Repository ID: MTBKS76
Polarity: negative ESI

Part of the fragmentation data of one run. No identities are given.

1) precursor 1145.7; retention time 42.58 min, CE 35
	578.3 [4]
	668.3 [7]
	726.6 [4]
	793.4 [7]
	980.8 [5]
	984.3 [4]
	1007.6 [4]
	1041.3 [100]
	1055.4 [4]
	1058.3 [11]
	1081.4 [16]
	1085.6 [9]
	1093.7 [5]
	1097.2 [15]
	1098.8 [51]
	1099.4 [13]
	1125.8 [5]
	1127.3 [5]

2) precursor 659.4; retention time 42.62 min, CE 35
	589.9 [4]
	599.3 [100]
	600.4 [38]

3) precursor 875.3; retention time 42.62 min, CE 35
	625.8 [4]
	668.1 [8]
	709.9 [25]
	727.8 [100]
	828.1 [7]
	828.8 [81]

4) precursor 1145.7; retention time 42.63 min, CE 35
	819.4 [14]
	820.9 [15]
	857.4 [9]
	911.0 [11]
	959.8 [8]
	1008.3 [19]
	1041.2 [58]
	1050.2 [7]
	1060.5 [8]
	1081.5 [47]
	1084.1 [8]
	1097.0 [9]
	1098.0 [24]
	1098.8 [100]
	1100.0 [13]
	1107.4 [8]
	1127.1 [12]
	1128.3 [9]

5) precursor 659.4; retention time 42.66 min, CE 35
	599.3 [100]
	600.3 [29]

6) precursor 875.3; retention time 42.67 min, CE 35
	625.8 [5]
	668.0 [12]
	710.0 [23]
	727.8 [100]
	828.2 [18]
	828.8 [79]

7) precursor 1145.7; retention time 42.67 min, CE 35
	583.9 [4]
	857.1 [5]
	887.3 [5]
	908.2 [3]
	1023.2 [5]
	1028.2 [6]
	1040.5 [9]
	1041.3 [100]
	1067.1 [7]
	1081.2 [25]
	1097.8 [28]
	1098.8 [64]
	1100.2 [3]
	1104.4 [4]
	1105.5 [6]
	1110.5 [7]
	1127.3 [6]
	1128.3 [5]

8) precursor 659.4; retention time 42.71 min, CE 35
	599.3 [100]
	600.3 [35]

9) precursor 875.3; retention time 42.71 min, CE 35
	625.6 [5]
	668.1 [13]
	709.6 [4]
	710.2 [18]
	727.8 [100]
	828.3 [16]
	828.9 [56]

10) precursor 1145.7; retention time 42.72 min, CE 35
	530.4 [7]
	775.5 [8]
	784.3 [6]
	901.6 [7]
	920.6 [7]
	922.2 [7]
	1017.8 [8]
	1040.6 [17]
	1041.3 [100]
	1048.0 [10]
	1049.5 [13]
	1068.1 [7]
	1070.0 [7]
	1081.4 [22]
	1096.7 [8]
	1097.6 [12]
	1098.9 [63]
	1110.1 [5]

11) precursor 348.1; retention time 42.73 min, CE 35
	207.0 [100]
	208.0 [5]
	278.9 [3]
	290.8 [37]
	304.0 [100]
	305.1 [7]

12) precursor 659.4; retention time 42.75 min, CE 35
	599.3 [100]
	600.3 [34]

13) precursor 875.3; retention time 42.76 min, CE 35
	625.8 [6]
	668.2 [10]
	710.0 [24]
	727.8 [100]
	828.7 [86]

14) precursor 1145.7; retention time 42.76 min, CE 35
	792.8 [10]
	817.0 [4]
	867.3 [6]
	872.2 [4]
	907.1 [6]
	1016.6 [3]
	1041.2 [100]
	1059.4 [4]
	1075.5 [8]
	1076.8 [8]
	1081.5 [20]
	1097.3 [10]
	1098.3 [7]
	1099.2 [15]
	1100.0 [4]
	1107.3 [4]
	1125.8 [5]

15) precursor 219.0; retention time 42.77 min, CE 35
	160.9 [100]
	161.9 [5]
	175.0 [4]

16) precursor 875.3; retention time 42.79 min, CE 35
	625.7 [6]
	668.1 [11]
	710.0 [22]
	727.9 [100]
	828.1 [12]
	828.7 [79]

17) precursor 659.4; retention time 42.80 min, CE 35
	599.3 [100]
	600.4 [35]
	612.9 [4]

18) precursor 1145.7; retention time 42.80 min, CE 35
	571.6 [5]
	869.3 [11]
	869.9 [5]
	932.3 [6]
	952.3 [4]
	960.8 [4]
	1041.2 [100]
	1075.1 [10]
	1081.5 [26]
	1090.5 [4]
	1096.0 [6]
	1097.4 [7]
	1098.7 [23]
	1099.4 [33]
	1108.4 [6]
	1120.9 [4]
	1124.0 [5]
	1128.4 [3]

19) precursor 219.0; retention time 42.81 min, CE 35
	160.9 [100]
	161.9 [6]
	172.9 [4]
	175.0 [4]

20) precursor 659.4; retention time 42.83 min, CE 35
	599.3 [100]
	600.3 [33]

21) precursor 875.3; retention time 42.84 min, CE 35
	625.7 [5]
	668.2 [9]
	710.0 [25]
	727.8 [100]
	828.7 [91]

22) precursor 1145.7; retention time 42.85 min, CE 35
	764.3 [5]
	805.4 [6]
	869.7 [10]
	938.8 [11]
	965.4 [6]
	1023.6 [6]
	1038.7 [5]
	1040.6 [16]
	1041.3 [100]
	1081.4 [26]
	1097.7 [7]
	1099.1 [45]
	1099.9 [6]
	1100.9 [9]
	1102.3 [6]
	1109.3 [7]
	1113.0 [4]
	1127.1 [7]

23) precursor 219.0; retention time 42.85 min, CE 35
	160.9 [100]
	162.0 [7]
	175.0 [5]

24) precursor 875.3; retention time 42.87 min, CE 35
	625.9 [5]
	668.2 [10]
	710.1 [27]
	727.8 [100]
	828.7 [87]

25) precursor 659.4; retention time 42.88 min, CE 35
	599.3 [100]
	600.4 [35]

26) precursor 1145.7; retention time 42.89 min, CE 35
	623.8 [3]
	769.1 [5]
	818.7 [6]
	851.4 [3]
	852.9 [9]
	878.9 [5]
	925.2 [6]
	982.6 [4]
	985.2 [10]
	1041.2 [100]
	1063.7 [14]
	1079.2 [6]
	1081.3 [26]
	1097.9 [32]
	1098.9 [46]
	1099.9 [6]
	1109.2 [4]
	1122.0 [10]

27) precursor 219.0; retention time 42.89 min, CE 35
	160.8 [100]
	161.8 [6]
	174.9 [3]

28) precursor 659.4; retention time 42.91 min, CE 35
	599.3 [100]
	600.2 [29]

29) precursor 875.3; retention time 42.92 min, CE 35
	625.8 [5]
	668.1 [9]
	710.0 [29]
	727.4 [15]
	728.0 [100]
	828.2 [16]
	828.8 [89]

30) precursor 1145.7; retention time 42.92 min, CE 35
	359.2 [4]
	398.0 [6]
	718.3 [5]
	856.8 [5]
	857.5 [11]
	981.5 [5]
	1022.0 [5]
	1041.1 [100]
	1068.1 [9]
	1075.5 [4]
	1080.1 [5]
	1081.5 [18]
	1096.9 [6]
	1098.4 [52]
	1099.2 [48]
	1100.1 [10]
	1105.6 [10]
	1120.8 [16]

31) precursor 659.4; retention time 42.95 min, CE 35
	599.3 [100]
	600.2 [35]

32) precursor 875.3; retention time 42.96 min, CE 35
	668.0 [9]
	709.9 [26]
	727.8 [100]
	828.7 [87]

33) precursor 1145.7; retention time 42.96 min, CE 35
	380.3 [8]
	777.4 [9]
	857.0 [9]
	921.4 [15]
	945.5 [23]
	981.2 [12]
	992.5 [8]
	1030.0 [10]
	1040.7 [49]
	1041.4 [100]
	1076.4 [15]
	1081.3 [63]
	1097.6 [35]
	1098.5 [57]
	1099.3 [28]
	1100.1 [8]
	1111.2 [15]
	1126.4 [13]

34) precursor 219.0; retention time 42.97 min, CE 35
	160.8 [100]
	161.8 [6]

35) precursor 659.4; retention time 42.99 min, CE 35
	599.3 [100]
	600.3 [35]

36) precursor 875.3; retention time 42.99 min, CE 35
	625.9 [4]
	668.1 [8]
	710.0 [22]
	727.8 [100]
	828.7 [85]

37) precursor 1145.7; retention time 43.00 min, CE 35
	596.1 [6]
	963.6 [5]
	979.9 [8]
	982.3 [4]
	991.5 [6]
	1041.2 [100]
	1042.4 [5]
	1064.7 [4]
	1076.0 [7]
	1093.5 [4]
	1096.1 [6]
	1097.0 [4]
	1098.9 [37]
	1107.4 [4]
	1120.2 [6]
	1121.9 [10]
	1125.9 [5]
	1131.3 [6]

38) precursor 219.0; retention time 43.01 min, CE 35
	160.9 [100]
	162.0 [5]
	174.9 [4]

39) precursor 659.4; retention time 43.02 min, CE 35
	599.3 [100]
	600.3 [31]

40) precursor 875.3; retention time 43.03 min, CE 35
	625.9 [4]
	668.2 [10]
	710.0 [27]
	727.3 [15]
	727.9 [97]
	828.7 [100]

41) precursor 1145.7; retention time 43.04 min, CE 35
	627.7 [9]
	716.0 [8]
	727.7 [11]
	869.3 [6]
	875.5 [13]
	921.1 [8]
	923.2 [8]
	981.8 [6]
	982.9 [18]
	987.6 [7]
	1021.5 [7]
	1041.1 [100]
	1067.6 [6]
	1081.4 [29]
	1098.4 [18]
	1099.2 [39]
	1106.3 [7]
	1111.5 [7]

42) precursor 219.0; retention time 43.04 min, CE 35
	160.9 [100]
	161.9 [5]
	174.9 [4]

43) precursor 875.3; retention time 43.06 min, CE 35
	626.0 [3]
	668.1 [12]
	710.1 [26]
	727.8 [100]
	828.2 [11]
	828.8 [71]

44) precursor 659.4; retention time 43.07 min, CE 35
	599.3 [100]
	600.3 [36]

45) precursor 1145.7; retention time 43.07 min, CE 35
	517.2 [6]
	594.4 [7]
	857.4 [19]
	900.9 [18]
	984.3 [9]
	985.6 [7]
	1039.4 [5]
	1041.2 [100]
	1080.8 [10]
	1097.8 [7]
	1098.4 [14]
	1099.1 [23]
	1101.0 [12]
	1103.1 [10]
	1107.5 [9]
	1111.7 [5]
	1126.2 [7]
	1129.4 [6]

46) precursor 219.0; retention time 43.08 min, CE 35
	160.9 [100]
	161.8 [6]

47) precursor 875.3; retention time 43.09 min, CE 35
	625.8 [5]
	668.2 [13]
	710.0 [20]
	727.7 [100]
	828.7 [75]

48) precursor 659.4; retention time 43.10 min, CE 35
	599.3 [100]
	600.3 [33]

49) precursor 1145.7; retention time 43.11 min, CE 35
	830.7 [14]
	833.1 [13]
	852.0 [13]
	870.3 [11]
	910.5 [16]
	991.6 [10]
	1041.1 [100]
	1041.8 [13]
	1062.2 [9]
	1081.4 [41]
	1096.2 [9]
	1097.4 [17]
	1098.2 [39]
	1099.0 [50]
	1099.8 [13]
	1106.5 [12]
	1127.0 [22]
	1128.4 [24]

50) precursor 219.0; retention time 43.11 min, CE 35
	160.9 [100]
	161.9 [6]
	174.9 [3]

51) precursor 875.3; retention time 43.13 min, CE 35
	625.6 [4]
	668.1 [8]
	710.0 [25]
	727.2 [9]
	728.0 [100]
	828.7 [89]

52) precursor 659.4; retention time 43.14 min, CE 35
	599.3 [100]
	600.3 [20]

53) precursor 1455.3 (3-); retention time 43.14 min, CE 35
	1401.7 [23]
	1412.2 [19]
	1413.1 [33]
	1415.7 [35]
	1416.6 [53]
	1417.3 [27]
	1418.2 [33]
	1419.2 [33]
	1421.5 [21]
	1422.4 [67]
	1423.4 [50]
	1426.8 [53]
	1427.8 [77]
	1428.8 [33]
	1431.8 [24]
	1433.6 [100]
	1434.3 [49]
	1435.1 [31]

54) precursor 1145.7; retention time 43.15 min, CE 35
	387.2 [17]
	741.0 [22]
	864.3 [15]
	872.2 [16]
	943.5 [24]
	953.9 [17]
	963.4 [20]
	1041.2 [100]
	1081.0 [67]
	1083.0 [19]
	1087.5 [26]
	1096.4 [18]
	1098.6 [40]
	1099.7 [47]
	1107.3 [17]
	1108.1 [16]
	1112.3 [48]
	1126.1 [15]

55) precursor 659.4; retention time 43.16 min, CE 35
	599.3 [100]
	600.3 [23]

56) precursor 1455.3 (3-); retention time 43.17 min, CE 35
	1407.6 [24]
	1416.0 [69]
	1416.8 [27]
	1417.5 [34]
	1418.5 [29]
	1419.4 [31]
	1422.0 [57]
	1423.3 [57]
	1426.2 [44]
	1427.0 [59]
	1427.8 [79]
	1428.6 [29]
	1429.3 [30]
	1431.9 [25]
	1432.9 [72]
	1433.9 [100]
	1434.9 [41]
	1437.7 [24]

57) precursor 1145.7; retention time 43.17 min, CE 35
	507.2 [39]
	802.3 [28]
	837.5 [33]
	869.2 [40]
	953.7 [43]
	1005.3 [29]
	1031.2 [26]
	1039.7 [51]
	1040.8 [37]
	1041.5 [77]
	1077.0 [30]
	1098.8 [43]
	1099.6 [31]
	1109.3 [27]
	1111.2 [30]
	1112.6 [38]
	1114.9 [51]
	1127.2 [100]

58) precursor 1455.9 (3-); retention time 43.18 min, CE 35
	1412.3 [52]
	1413.1 [36]
	1416.5 [87]
	1417.3 [57]
	1418.4 [58]
	1421.5 [39]
	1422.5 [100]
	1423.4 [56]
	1426.2 [48]
	1426.9 [41]
	1427.6 [87]
	1428.5 [97]
	1429.4 [65]
	1432.4 [61]
	1433.2 [72]
	1434.1 [97]
	1434.8 [78]
	1437.6 [49]

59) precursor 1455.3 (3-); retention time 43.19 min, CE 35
	1411.8 [40]
	1412.8 [60]
	1415.5 [47]
	1416.5 [81]
	1417.4 [40]
	1419.1 [50]
	1421.5 [34]
	1422.6 [83]
	1423.4 [41]
	1426.8 [79]
	1427.7 [100]
	1428.6 [70]
	1429.4 [41]
	1432.0 [35]
	1432.9 [56]
	1433.8 [95]
	1434.7 [90]
	1437.7 [39]

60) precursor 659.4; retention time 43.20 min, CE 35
	599.3 [100]
	600.4 [15]

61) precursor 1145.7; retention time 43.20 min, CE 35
	496.2 [45]
	705.5 [59]
	869.5 [69]
	893.5 [49]
	997.2 [43]
	1041.2 [82]
	1048.5 [46]
	1052.3 [54]
	1055.3 [52]
	1079.1 [76]
	1109.7 [96]
	1112.2 [100]
	1118.5 [87]
	1125.1 [70]
	1126.4 [46]
	1127.6 [97]
	1128.3 [77]
	1131.5 [82]

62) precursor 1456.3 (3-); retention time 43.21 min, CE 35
	1412.4 [40]
	1413.5 [35]
	1416.9 [57]
	1418.8 [27]
	1419.7 [28]
	1421.9 [33]
	1422.7 [37]
	1426.4 [57]
	1427.3 [37]
	1428.0 [71]
	1428.8 [77]
	1429.7 [22]
	1432.0 [28]
	1432.7 [36]
	1433.4 [94]
	1434.4 [100]
	1435.3 [26]
	1437.7 [49]

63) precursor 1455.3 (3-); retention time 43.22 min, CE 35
	1412.6 [37]
	1416.0 [38]
	1416.8 [87]
	1417.9 [38]
	1418.9 [45]
	1419.5 [38]
	1421.6 [54]
	1422.5 [77]
	1423.5 [49]
	1426.2 [50]
	1427.1 [71]
	1427.9 [67]
	1428.8 [55]
	1429.7 [29]
	1432.3 [65]
	1433.4 [72]
	1434.2 [100]
	1434.9 [38]

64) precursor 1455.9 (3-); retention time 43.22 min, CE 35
	1405.1 [33]
	1411.0 [30]
	1412.9 [32]
	1416.3 [53]
	1417.1 [72]
	1418.1 [31]
	1419.0 [33]
	1421.9 [52]
	1422.8 [85]
	1423.5 [39]
	1426.2 [43]
	1427.3 [88]
	1428.3 [65]
	1429.2 [40]
	1433.1 [81]
	1434.1 [100]
	1435.0 [51]
	1437.7 [43]

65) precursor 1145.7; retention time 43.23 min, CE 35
	513.2 [36]
	527.2 [26]
	662.4 [37]
	767.2 [32]
	771.6 [39]
	834.6 [34]
	879.5 [53]
	923.2 [24]
	999.9 [25]
	1023.2 [87]
	1040.4 [31]
	1050.5 [33]
	1078.5 [26]
	1080.3 [74]
	1100.2 [57]
	1112.0 [39]
	1113.4 [31]
	1127.9 [100]

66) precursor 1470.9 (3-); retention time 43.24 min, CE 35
	1411.6 [18]
	1425.6 [21]
	1430.8 [21]
	1431.9 [27]
	1432.9 [42]
	1433.7 [38]
	1435.1 [16]
	1436.0 [42]
	1437.2 [55]
	1439.1 [23]
	1441.0 [17]
	1442.2 [55]
	1443.1 [23]
	1443.8 [40]
	1445.7 [22]
	1447.1 [100]
	1448.0 [56]
	1453.4 [15]

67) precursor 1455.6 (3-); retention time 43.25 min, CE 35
	1395.7 [17]
	1410.2 [19]
	1411.2 [17]
	1412.6 [29]
	1415.5 [16]
	1416.7 [56]
	1417.5 [20]
	1418.7 [23]
	1421.8 [33]
	1422.8 [48]
	1426.1 [36]
	1427.3 [77]
	1428.3 [44]
	1429.1 [25]
	1432.3 [37]
	1433.7 [100]
	1434.6 [63]
	1437.4 [16]

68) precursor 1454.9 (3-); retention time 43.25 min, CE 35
	1410.4 [19]
	1412.9 [32]
	1415.2 [25]
	1416.3 [75]
	1417.2 [31]
	1418.8 [35]
	1421.3 [20]
	1422.6 [44]
	1423.2 [29]
	1423.8 [22]
	1426.2 [52]
	1427.1 [54]
	1428.0 [68]
	1429.1 [45]
	1431.9 [30]
	1433.0 [51]
	1433.8 [100]
	1434.7 [42]

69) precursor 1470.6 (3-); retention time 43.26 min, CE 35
	1429.6 [34]
	1431.1 [24]
	1432.3 [63]
	1433.3 [59]
	1434.5 [31]
	1435.5 [61]
	1436.7 [84]
	1437.7 [34]
	1438.7 [25]
	1441.5 [38]
	1442.3 [36]
	1443.1 [37]
	1443.9 [31]
	1444.7 [27]
	1445.8 [39]
	1446.8 [100]
	1447.8 [87]
	1448.9 [26]

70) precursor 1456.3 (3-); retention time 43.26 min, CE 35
	1401.6 [19]
	1412.9 [19]
	1416.3 [58]
	1417.3 [26]
	1419.4 [23]
	1422.1 [42]
	1422.9 [32]
	1423.7 [28]
	1426.7 [67]
	1427.7 [63]
	1428.3 [30]
	1429.0 [31]
	1429.8 [22]
	1432.2 [26]
	1433.1 [39]
	1434.1 [100]
	1435.1 [28]
	1437.7 [21]

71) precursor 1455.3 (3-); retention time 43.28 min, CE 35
	1405.0 [21]
	1411.1 [28]
	1412.3 [34]
	1413.4 [34]
	1416.2 [44]
	1416.9 [54]
	1417.8 [24]
	1418.8 [29]
	1419.8 [29]
	1422.2 [43]
	1423.1 [57]
	1426.2 [37]
	1427.0 [25]
	1427.8 [82]
	1428.8 [52]
	1432.7 [67]
	1433.8 [100]
	1434.9 [46]

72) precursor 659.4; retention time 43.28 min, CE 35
	599.2 [100]
	600.3 [13]

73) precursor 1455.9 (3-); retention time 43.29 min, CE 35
	1411.7 [29]
	1412.8 [28]
	1413.7 [39]
	1416.2 [63]
	1417.2 [55]
	1418.9 [36]
	1420.0 [35]
	1421.1 [34]
	1422.5 [59]
	1423.3 [54]
	1427.0 [85]
	1427.9 [94]
	1429.0 [72]
	1432.2 [36]
	1433.4 [100]
	1434.5 [92]
	1435.4 [35]
	1437.5 [41]

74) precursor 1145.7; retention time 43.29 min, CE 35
	663.7 [61]
	785.2 [45]
	801.3 [64]
	869.3 [34]
	970.5 [71]
	994.5 [65]
	1046.1 [51]
	1076.0 [53]
	1093.2 [40]
	1098.3 [55]
	1099.5 [77]
	1101.4 [66]
	1104.3 [68]
	1107.4 [100]
	1112.5 [47]
	1123.9 [51]
	1127.9 [40]
	1145.6 [60]
